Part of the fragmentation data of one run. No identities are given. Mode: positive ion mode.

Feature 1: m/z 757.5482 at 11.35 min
# top [>60%]
227.0067; 488.9863; 755.6416
# high [25-60%]
159.0081; 160.0082; 198.0240; 257.1726; 266.0287; 266.0618; 337.9454; 343.1506; 364.0196; 431.0092; 480.6544; 515.0215; 571.4753; 582.5061; 671.4860; 754.7856; 754.9661; 755.7703; 755.9976

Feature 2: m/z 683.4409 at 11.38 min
# top [>60%]
159.0430; 227.0625; 431.1292; 549.7247; 613.6489; 681.7614
# high [25-60%]
122.1534; 209.1407; 312.0923; 351.3999; 354.0208; 381.3839; 470.1668; 489.0398; 498.1778; 546.7274; 557.6039; 597.6478; 614.6418; 648.9129; 651.2479; 681.3755

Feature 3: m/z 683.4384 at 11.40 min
# top [>60%]
651.7755; 680.8031; 681.7314
# high [25-60%]
130.0484; 159.0448; 227.0830; 231.0396; 251.2475; 266.0932; 292.0606; 359.3783; 381.1813; 431.1187; 463.2804; 470.1705; 476.2074; 496.5123; 590.8558; 613.6536; 614.6440; 648.7448; 649.8253

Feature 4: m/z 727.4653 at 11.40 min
# top [>60%]
685.7832
# high [25-60%]
169.1352; 227.0606; 253.0051; 257.2790; 457.0737; 686.7736; 725.8223
# mid [5-25%]
130.0506; 173.1590; 254.9945; 266.0964; 301.3604; 421.0809; 422.1241; 438.9899; 495.3152; 522.8525; 572.1622; 595.1997; 625.1611; 644.6339

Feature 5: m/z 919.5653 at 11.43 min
# top [>60%]
593.5680
# high [25-60%]
227.0602; 594.5732
# mid [5-25%]
266.0886; 295.0859; 319.2955; 321.3657; 363.1038; 402.1257; 469.5465; 482.7918; 522.8493; 533.4808; 561.4805; 575.5506; 635.6043; 636.5981; 639.6073; 815.1993; 823.8793; 834.9512; 918.0539

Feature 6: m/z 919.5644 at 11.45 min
# top [>60%]
593.5652
# high [25-60%]
594.5732
# mid [5-25%]
227.0624; 266.0895; 357.2493; 445.5123; 460.4551; 499.1460; 521.4688; 548.5428; 558.5099; 575.5544; 576.5434; 595.5728; 635.5998; 636.6010; 640.5925; 661.5844; 777.1904; 787.1959; 903.9763; 918.0155

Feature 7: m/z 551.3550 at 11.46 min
# top [>60%]
336.4059; 481.4956
# high [25-60%]
111.0958; 135.0712; 139.1388; 139.1802; 143.1548; 144.1641; 157.1789; 311.3647; 425.4138; 431.1249; 464.7424; 465.4594; 485.5317; 518.5905; 518.6993; 541.7147; 548.6248
# mid [5-25%]
231.2855; 266.1165; 548.8263

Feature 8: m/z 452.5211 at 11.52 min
# top [>60%]
250.8250; 393.4088; 450.4246
# high [25-60%]
182.9747; 207.1304; 299.1181; 315.3147; 320.0944; 357.3314; 367.2020; 372.3394; 385.4525; 394.3958; 399.4011; 413.4650; 414.4684; 436.6935; 449.5124; 450.4668; 450.5139

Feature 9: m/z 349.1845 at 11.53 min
# top [>60%]
117.9740; 160.2098; 229.1938; 261.2754; 301.3176; 327.1086; 347.3416; 347.4306

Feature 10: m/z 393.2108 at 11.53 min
# top [>60%]
159.0391; 227.0549
# high [25-60%]
175.0634; 197.1165; 266.0885; 323.1277; 352.4358; 363.1110; 390.3718; 391.3829

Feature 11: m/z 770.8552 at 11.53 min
# top [>60%]
227.0602
# high [25-60%]
159.0388; 363.1011; 431.1205; 499.1415
# mid [5-25%]
82.8881; 121.0492; 157.0655; 266.0945; 295.0782; 470.1556; 490.5779; 494.8289; 503.4352; 508.8142; 567.1563; 568.3166; 580.8862; 589.7001; 635.1785; 671.8355; 703.2010

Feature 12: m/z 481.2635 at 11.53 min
# top [>60%]
441.5098
# high [25-60%]
180.1520; 219.0197; 245.0437; 245.2182; 291.7124; 413.4258; 419.4873; 442.5140; 447.7269; 448.9874; 478.7272; 479.4818; 479.5234
# mid [5-25%]
223.1728; 243.2271; 312.3262; 363.1147; 443.5202; 450.7397; 479.0147; 479.7208

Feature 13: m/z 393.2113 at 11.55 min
# top [>60%]
159.0399; 227.0612
# high [25-60%]
122.1554; 224.7872; 229.1722; 309.1146; 315.2985; 330.6678; 335.3870; 351.3595; 355.1348; 391.3917; 391.4416

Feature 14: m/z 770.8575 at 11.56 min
# top [>60%]
227.0589; 363.1020; 431.1259; 499.1387; 567.1578
# high [25-60%]
159.0401; 470.1606
# mid [5-25%]
123.9109; 159.0624; 185.2237; 232.2019; 266.0901; 295.0794; 297.2358; 361.0456; 402.1418; 447.1028; 635.1760; 728.7515; 766.9252; 767.9073; 768.8622

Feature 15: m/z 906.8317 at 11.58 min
# top [>60%]
227.0583
# high [25-60%]
363.1009; 904.0004
# mid [5-25%]
159.0409; 199.0469; 266.0952; 431.1172; 462.4272; 463.4295; 494.8100; 499.1370; 522.4747; 522.8647; 547.4905; 567.1730; 575.5435; 577.5283; 608.5471; 635.1903; 638.1945; 703.2018; 771.2313

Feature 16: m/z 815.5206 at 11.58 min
# top [>60%]
227.0601; 431.1452; 458.0639; 550.5833; 813.9457
# high [25-60%]
97.1058; 371.3356; 385.4154; 402.1411; 413.1097; 438.7030; 451.3101; 462.4888; 478.1563; 490.2953; 496.8278; 499.1601; 539.5031; 586.2094; 613.6261; 662.7017; 746.7726

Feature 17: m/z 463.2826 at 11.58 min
# top [>60%]
159.0437; 227.0599
# high [25-60%]
127.1048; 130.0484; 177.9700; 190.9904; 205.1371; 228.0737; 232.2447; 259.2166; 275.2890; 295.0778; 390.4029; 393.4092; 394.3937; 417.4669; 419.4991; 426.1883; 432.1560; 452.4993; 461.3957; 461.7227

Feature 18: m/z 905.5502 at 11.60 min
# top [>60%]
227.0602
# high [25-60%]
462.4305; 522.4777; 608.5547; 888.9659; 904.0060
# mid [5-25%]
159.0388; 490.4602; 494.4704; 507.4472; 521.4727; 523.4864; 538.2037; 547.5316; 549.5164; 550.5211; 567.1646; 568.1633; 609.5773; 635.1840; 637.5780; 771.2222

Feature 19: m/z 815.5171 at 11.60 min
# top [>60%]
122.1576; 159.0336; 184.9068; 227.0594; 266.0870; 301.1234; 363.1085; 364.1123; 367.0798; 389.0464; 431.1227; 457.0583; 494.8145; 508.8309; 525.5275; 545.2049; 620.7224; 679.2124; 717.3171; 731.3709
# high [25-60%]
163.0746; 678.3669

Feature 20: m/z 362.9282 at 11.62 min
# top [>60%]
159.0396; 227.0597
# mid [5-25%]
91.0187; 160.0439; 161.0970; 179.1796; 228.0650; 295.0899; 305.2774; 360.2956; 361.2941; 361.3240; 361.3980
# low [<5%]
99.9727; 133.1514; 149.0872; 207.1970; 255.2496; 271.0201; 305.3103; 309.3513; 319.3684

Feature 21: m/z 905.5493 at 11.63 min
# top [>60%]
227.0584; 462.4284; 522.4750; 608.5531; 904.0012
# high [25-60%]
431.1212; 463.4258; 494.4688; 507.4449; 521.4677; 523.4780; 609.5513; 637.5698; 888.9687
# mid [5-25%]
159.0368; 363.0955; 524.4756; 552.5206; 567.1596; 595.5405; 635.1863; 703.2068

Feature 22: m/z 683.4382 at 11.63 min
# top [>60%]
227.0577; 597.6064; 613.6366; 681.7045
# high [25-60%]
130.0478; 231.2100; 245.2354; 252.9932; 375.3997; 380.4503; 485.5346; 494.8081; 529.2836; 538.1693; 552.4879; 598.1577; 609.8364; 626.6713; 661.8734; 679.8170
# mid [5-25%]
286.9427; 380.0977

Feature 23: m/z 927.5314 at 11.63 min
# top [>60%]
494.8009; 544.4691; 909.9567
# high [25-60%]
159.0405; 227.0578; 363.1064; 508.8144; 529.4404; 545.4766; 630.5380; 659.5663; 859.9393; 926.0002
# mid [5-25%]
190.0990; 219.0360; 349.2677; 484.4278; 531.4540; 539.4939; 540.5142; 541.4756; 925.0380

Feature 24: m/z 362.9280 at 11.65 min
# top [>60%]
159.0385; 227.0591
# mid [5-25%]
145.0627; 228.0638; 229.0701; 241.2583; 319.2229; 360.3322; 361.3189; 361.4149
# low [<5%]
91.0166; 158.0892; 289.2780; 305.3012; 360.3724; 360.4244

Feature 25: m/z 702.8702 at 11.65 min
# top [>60%]
227.0583; 431.1217
# high [25-60%]
159.0403; 363.1027
# mid [5-25%]
130.0472; 198.0708; 228.0671; 295.0809; 309.3307; 432.1194; 470.1540; 474.4525; 493.4898; 499.1415; 500.1450; 533.5981; 567.1537; 568.1727; 636.1816; 699.3326; 699.8289; 700.7593

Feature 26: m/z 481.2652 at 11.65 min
# top [>60%]
441.5090
# high [25-60%]
126.1365; 184.9793; 200.1570; 201.1722; 225.2852; 227.0577; 266.0940; 290.1726; 297.3001; 349.3424; 408.5000; 442.5107; 465.1235; 478.7494; 479.4806; 479.5265; 479.5756
# mid [5-25%]
243.0426; 443.5221

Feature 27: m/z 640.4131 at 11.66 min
# top [>60%]
111.0967; 216.1935; 227.0585; 266.0881; 285.3535; 317.3724; 554.5748; 569.5887; 591.5778; 620.9506; 637.6957; 638.5178
# high [25-60%]
108.1308; 122.1528; 155.1395; 397.4383; 402.1267; 444.4743; 514.5306; 522.8505; 570.6035; 637.6577

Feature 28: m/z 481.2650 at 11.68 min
# top [>60%]
310.1771; 441.3932
# high [25-60%]
107.9866; 146.0842; 165.1484; 188.2163; 209.0969; 227.0057; 242.2985; 243.9871; 290.1702; 305.0346; 374.3110; 390.4089; 397.2468; 441.0621; 442.4018; 442.4427; 448.3872; 478.3780; 479.3640; 479.5324

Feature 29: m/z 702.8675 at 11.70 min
# top [>60%]
227.0029; 700.5918
# high [25-60%]
159.0000; 363.0075; 431.0136
# mid [5-25%]
172.1531; 228.0100; 259.9858; 267.0233; 295.0068; 320.9338; 329.3239; 362.2090; 431.0779; 432.0135; 465.5250; 499.0121; 567.0180; 639.5600; 699.1571; 699.5511; 699.6326

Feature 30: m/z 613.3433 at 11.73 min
# top [>60%]
85.8752; 136.1355; 147.0987; 151.0750; 239.2159; 245.1635; 258.1344; 269.0867; 363.0094; 407.0400; 474.2330; 481.3880; 524.3721; 540.5814; 581.4857; 611.0165; 611.4777; 611.5648
# high [25-60%]
186.9239; 227.0015; 542.3740; 611.3309

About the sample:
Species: Cyanobacteria
Acquired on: maXis
Preparation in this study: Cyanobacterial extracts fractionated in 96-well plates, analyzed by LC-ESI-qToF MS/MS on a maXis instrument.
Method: LC-ESI-qToF MS/MS, maXis
Dataset: Cyanobacteria
